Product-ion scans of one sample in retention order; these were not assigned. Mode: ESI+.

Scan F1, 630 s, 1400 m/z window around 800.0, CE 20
• mass_to_charge=249.080 | y=100
• mass_to_charge=231.064 | y=87
• mass_to_charge=249.062 | y=62
• mass_to_charge=435.171 | y=38
• mass_to_charge=435.144 | y=10

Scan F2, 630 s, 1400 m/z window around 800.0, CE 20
• mass_to_charge=249.075 | y=100
• mass_to_charge=145.064 | y=66
• mass_to_charge=231.050 | y=57
• mass_to_charge=231.074 | y=45
• mass_to_charge=435.183 | y=33
• mass_to_charge=435.160 | y=19

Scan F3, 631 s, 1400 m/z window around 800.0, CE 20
• mass_to_charge=249.083 | y=100
• mass_to_charge=145.058 | y=94
• mass_to_charge=249.071 | y=91
• mass_to_charge=231.063 | y=82
• mass_to_charge=435.161 | y=79
• mass_to_charge=435.181 | y=57
• mass_to_charge=435.127 | y=30
• mass_to_charge=435.139 | y=24

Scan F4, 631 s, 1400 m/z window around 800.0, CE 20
• mass_to_charge=249.083 | y=100
• mass_to_charge=435.185 | y=37
• mass_to_charge=435.160 | y=14
• mass_to_charge=435.210 | y=9

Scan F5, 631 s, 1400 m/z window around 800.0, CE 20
• mass_to_charge=231.062 | y=100
• mass_to_charge=249.077 | y=90
• mass_to_charge=231.073 | y=84
• mass_to_charge=145.063 | y=80
• mass_to_charge=145.058 | y=73
• mass_to_charge=435.160 | y=60
• mass_to_charge=435.172 | y=59
• mass_to_charge=435.202 | y=41

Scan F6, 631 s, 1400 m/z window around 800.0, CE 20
• mass_to_charge=249.081 | y=100
• mass_to_charge=435.176 | y=50
• mass_to_charge=435.152 | y=24

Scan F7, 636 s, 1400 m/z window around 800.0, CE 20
• mass_to_charge=177.072 | y=100

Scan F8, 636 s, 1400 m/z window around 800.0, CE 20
• mass_to_charge=177.072 | y=100

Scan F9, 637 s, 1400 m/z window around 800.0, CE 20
• mass_to_charge=177.071 | y=100

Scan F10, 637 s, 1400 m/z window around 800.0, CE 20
• mass_to_charge=177.070 | y=100

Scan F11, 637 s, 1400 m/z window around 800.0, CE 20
• mass_to_charge=177.074 | y=100

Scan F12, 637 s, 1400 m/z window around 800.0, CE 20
• mass_to_charge=177.071 | y=100

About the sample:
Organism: Centella asiatica
Instrument: Waters Synapt-XS
Study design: Callus of Centella asiatica was grown under white fluorescent light, giving white callus, or under white LED light, giving purple callus. Methanolic extracts of the two callus lines were profiled by untargeted UHPLC-HDMS to find newly synthesised anthocyanins and co-pigments.
Callus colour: white
Material: callus
Treatment: white fluorescent light
Extract: methanol
Method: HSS T3 C18 reversed phase, positive ESI, Synapt XS
Dataset: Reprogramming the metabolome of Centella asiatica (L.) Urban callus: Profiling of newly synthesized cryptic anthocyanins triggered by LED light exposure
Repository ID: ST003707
